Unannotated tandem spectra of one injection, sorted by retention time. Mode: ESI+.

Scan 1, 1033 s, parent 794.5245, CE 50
#mz	abundance %
110.0711	100.0
144.8057	67.7
155.3403	54.1
517.3424	73.0
609.5978	81.4

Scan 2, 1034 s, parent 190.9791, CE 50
#mz	abundance %
50.1457	34.9
54.2015	40.9
61.7204	36.1
65.2677	44.1
82.0010	38.9
105.9632	100.0
124.3942	41.6

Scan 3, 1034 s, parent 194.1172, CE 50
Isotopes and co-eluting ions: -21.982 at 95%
#mz	abundance %
58.0651	24.1
107.0489	31.8
135.0439	100.0
150.0507	11.8
194.1176	56.5

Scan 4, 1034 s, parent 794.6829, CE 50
#mz	abundance %
94.8022	73.0
110.0714	100.0
173.3340	68.7
194.6836	71.6
292.9439	76.0

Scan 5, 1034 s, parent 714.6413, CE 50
#mz	abundance %
806.8088	93.4
1003.6909	100.0

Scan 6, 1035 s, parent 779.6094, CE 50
#mz	abundance %
722.5916	100.0

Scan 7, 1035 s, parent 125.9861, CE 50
#mz	abundance %
61.3991	30.6
84.9597	51.3
108.0448	100.0

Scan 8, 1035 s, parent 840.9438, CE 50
#mz	abundance %
400.1577	20.5
453.2155	31.7
467.1894	44.3
524.2470	31.8
535.8143	30.8
553.3116	49.4
637.3329	39.3
654.3588	100.0
655.3553	21.9
656.3705	21.0
749.4451	35.4
750.4341	21.6
767.4401	98.7
768.4355	29.2
772.4249	28.3
772.9288	32.4
820.4852	31.4
840.9462	20.6

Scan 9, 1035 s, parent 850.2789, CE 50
#mz	abundance %
776.4377	100.0

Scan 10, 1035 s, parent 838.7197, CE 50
#mz	abundance %
110.0716	96.8
120.0808	100.0
129.1027	59.5
177.9509	28.8
563.6502	28.8

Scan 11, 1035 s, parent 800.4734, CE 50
#mz	abundance %
840.1956	67.5
1875.9781	75.0
2803.0518	69.5
4907.0156	100.0

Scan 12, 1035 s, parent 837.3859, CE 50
#mz	abundance %
101.1367	24.3
110.0710	100.0
120.0806	29.3
185.7276	29.8
217.5345	28.0
228.4277	43.3

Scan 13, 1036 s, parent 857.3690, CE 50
#mz	abundance %
821.4490	100.0

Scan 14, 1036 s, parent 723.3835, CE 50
#mz	abundance %
692.8116	100.0

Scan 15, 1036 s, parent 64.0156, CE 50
#mz	abundance %
45.4758	100.0
60.0110	84.8

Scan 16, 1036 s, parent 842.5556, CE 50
#mz	abundance %
582.2891	71.9
654.3589	100.0

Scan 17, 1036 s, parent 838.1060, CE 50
#mz	abundance %
110.0718	100.0
129.1031	48.0
317.8656	34.4
431.3880	34.7
447.7651	34.4
588.2870	36.7

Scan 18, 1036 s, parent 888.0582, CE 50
#mz	abundance %
110.0715	100.0
120.0815	33.4
129.1026	37.2
422.3330	27.1
497.4533	26.3

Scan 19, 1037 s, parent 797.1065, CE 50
#mz	abundance %
400.1636	28.3
405.2226	34.5
441.1899	45.3
467.1880	54.1
546.2593	25.8
553.3107	36.7
584.2928	24.6
592.3143	36.7
619.3345	29.6
637.3277	56.0
654.3599	100.0
655.3628	63.2
693.8879	38.9
727.3801	29.9
729.4020	52.2
749.4379	41.6
767.4477	86.7
793.4965	31.2

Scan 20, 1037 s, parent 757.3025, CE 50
#mz	abundance %
654.3592	100.0
655.3708	49.2

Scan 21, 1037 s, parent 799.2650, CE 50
#mz	abundance %
654.3571	78.9
767.4484	100.0
773.7621	48.0

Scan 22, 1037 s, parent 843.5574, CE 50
#mz	abundance %
654.3558	82.4
655.3547	57.0
767.4384	100.0

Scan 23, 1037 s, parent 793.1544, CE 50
#mz	abundance %
117.3017	81.4
128.6431	88.1
164.9846	77.6
175.9537	96.7
178.7692	88.5
759.8253	100.0

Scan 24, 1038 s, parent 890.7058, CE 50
#mz	abundance %
428.2456	21.5
445.2095	20.6
546.2593	26.4
553.3107	50.5
637.3276	22.0
654.3566	100.0
655.3602	34.8
656.3680	20.5
749.4386	25.8
767.4426	90.7
768.4423	38.3
772.4272	35.1
772.9235	28.9
813.4204	32.9
820.4807	37.8
866.4987	57.7
867.5043	26.2
876.4787	22.4

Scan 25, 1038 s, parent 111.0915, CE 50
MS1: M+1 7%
#mz	abundance %
70.0651	20.3
111.0916	100.0

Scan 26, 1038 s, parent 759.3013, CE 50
#mz	abundance %
758.6514	100.0
767.4519	86.2
821.4595	77.4
953.3333	84.5
1026.9659	95.4
1360.5636	75.7

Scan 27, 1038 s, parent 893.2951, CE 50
#mz	abundance %
553.3145	54.0
654.3628	100.0
767.4365	56.8

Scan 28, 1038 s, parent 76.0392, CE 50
#mz	abundance %
52.1115	74.1
60.0691	86.5
73.7211	77.7
76.0395	100.0

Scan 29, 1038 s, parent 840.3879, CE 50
#mz	abundance %
747.4758	78.2
760.1168	83.9
773.0848	80.5
840.3894	100.0

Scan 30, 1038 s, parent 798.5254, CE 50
#mz	abundance %
819.7170	100.0
1014.5530	98.1
3911.2600	91.5

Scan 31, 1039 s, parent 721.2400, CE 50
#mz	abundance %
717.5467	100.0

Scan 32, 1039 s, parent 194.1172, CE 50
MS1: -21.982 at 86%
#mz	abundance %
58.0651	23.5
80.0409	11.6
107.0493	24.5
135.0438	100.0
194.1179	59.7

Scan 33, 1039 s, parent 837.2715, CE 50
#mz	abundance %
110.0714	100.0
129.1031	29.7
136.5671	26.8
187.8455	22.5

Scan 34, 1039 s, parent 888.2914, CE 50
#mz	abundance %
110.0712	100.0
120.0810	32.6
432.2198	27.6
641.0550	27.1

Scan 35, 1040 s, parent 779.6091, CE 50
#mz	abundance %
417.9581	100.0
701.4210	93.6

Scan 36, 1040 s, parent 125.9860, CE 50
#mz	abundance %
54.9017	33.4
97.8954	33.9
102.0738	30.6
108.0444	100.0

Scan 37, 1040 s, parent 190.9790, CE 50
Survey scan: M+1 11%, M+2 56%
#mz	abundance %
44.7325	33.9
56.8604	28.0
58.5189	27.9
92.6774	31.1
105.9630	100.0
132.0599	30.5
132.2015	28.2
149.9530	39.3

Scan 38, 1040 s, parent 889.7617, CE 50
#mz	abundance %
676.0289	100.0

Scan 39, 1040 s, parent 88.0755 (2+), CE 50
#mz	abundance %
43.0178	22.8
48.2917	7.1
50.0915	9.0
67.3582	7.7
70.0650	60.3
88.0757	100.0
94.2302	8.3
119.7943	8.9
157.9546	7.2

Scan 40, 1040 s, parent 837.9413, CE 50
#mz	abundance %
110.0713	100.0
129.1029	90.8
141.1724	70.7
241.9365	61.4

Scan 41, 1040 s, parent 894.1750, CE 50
#mz	abundance %
553.3073	75.9
654.3651	67.0
767.4506	100.0

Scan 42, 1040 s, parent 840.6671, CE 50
#mz	abundance %
445.2119	30.5
467.1877	43.0
554.3010	33.0
560.0972	28.0
572.3229	28.4
654.3599	100.0
669.3803	33.6
688.3872	28.5
693.3754	26.6
726.3848	45.1
753.9147	31.9
767.4415	59.1
814.3300	37.3
820.4848	34.7

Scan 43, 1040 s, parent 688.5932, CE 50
#mz	abundance %
72.9453	33.0
84.0808	81.8
86.0965	78.0
90.1166	41.6
91.0067	34.5
110.0716	100.0
120.0806	50.7
129.1030	53.7
286.8481	36.4

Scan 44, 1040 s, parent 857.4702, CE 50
#mz	abundance %
444.9846	93.7
789.9871	98.8
854.4745	100.0

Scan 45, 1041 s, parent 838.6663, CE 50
#mz	abundance %
110.0714	100.0
118.8507	25.7
120.0807	33.1
129.1025	62.6
483.7425	28.9
579.2948	30.7

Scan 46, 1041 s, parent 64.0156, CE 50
#mz	abundance %
40.9986	100.0
62.4149	67.7

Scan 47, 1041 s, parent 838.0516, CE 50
#mz	abundance %
110.0713	100.0
396.2028	51.7
399.3018	53.7
769.7734	55.0
772.8571	50.7

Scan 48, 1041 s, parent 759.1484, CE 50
#mz	abundance %
654.3448	100.0

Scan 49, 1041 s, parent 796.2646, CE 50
#mz	abundance %
860.2252	100.0
1009.0215	91.4

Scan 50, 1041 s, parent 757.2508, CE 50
#mz	abundance %
466.2806	50.1
538.2282	52.3
553.3120	53.3
573.3127	48.7
610.3219	49.1
637.3206	53.9
654.3680	100.0

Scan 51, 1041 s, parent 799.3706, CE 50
#mz	abundance %
654.3614	91.9
767.4444	100.0

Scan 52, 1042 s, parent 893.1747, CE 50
#mz	abundance %
528.3063	61.7
654.3619	64.0
714.7438	73.4
767.4430	100.0
778.9139	65.8

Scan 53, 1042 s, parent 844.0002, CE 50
#mz	abundance %
654.3591	100.0

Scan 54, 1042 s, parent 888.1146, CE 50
#mz	abundance %
519.5519	94.6
825.2330	100.0

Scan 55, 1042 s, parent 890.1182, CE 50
#mz	abundance %
521.3762	36.3
546.2662	37.6
654.3611	100.0
760.4266	30.5
767.4476	88.9
813.4503	34.0
866.5022	52.9

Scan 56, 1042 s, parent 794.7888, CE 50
#mz	abundance %
110.0711	100.0
256.9074	67.6
288.2023	86.9
381.0192	63.2
564.5657	66.8

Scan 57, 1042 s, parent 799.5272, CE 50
#mz	abundance %
465.2518	48.4
648.0057	52.1
654.3661	100.0

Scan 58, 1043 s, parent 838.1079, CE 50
#mz	abundance %
101.9546	73.0
108.8567	64.6
110.0711	100.0
363.3151	67.0
413.7388	65.3

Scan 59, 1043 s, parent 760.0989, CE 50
#mz	abundance %
407.7824	100.0

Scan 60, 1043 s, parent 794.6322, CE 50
#mz	abundance %
84.7881	82.1
87.7685	92.3
103.4719	92.8
260.9622	100.0
328.5475	81.2

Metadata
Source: Homo sapiens (uninfected)
MS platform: Thermo Orbitrap Exploris 240
This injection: treatment: vehicle (DMSO); health: uninfected; time: 8 h; material: red blood cells; chromatography: HILIC; Atlantis Premier BEH Z-HILIC (100 x 2.1mm, 1.7um)
Data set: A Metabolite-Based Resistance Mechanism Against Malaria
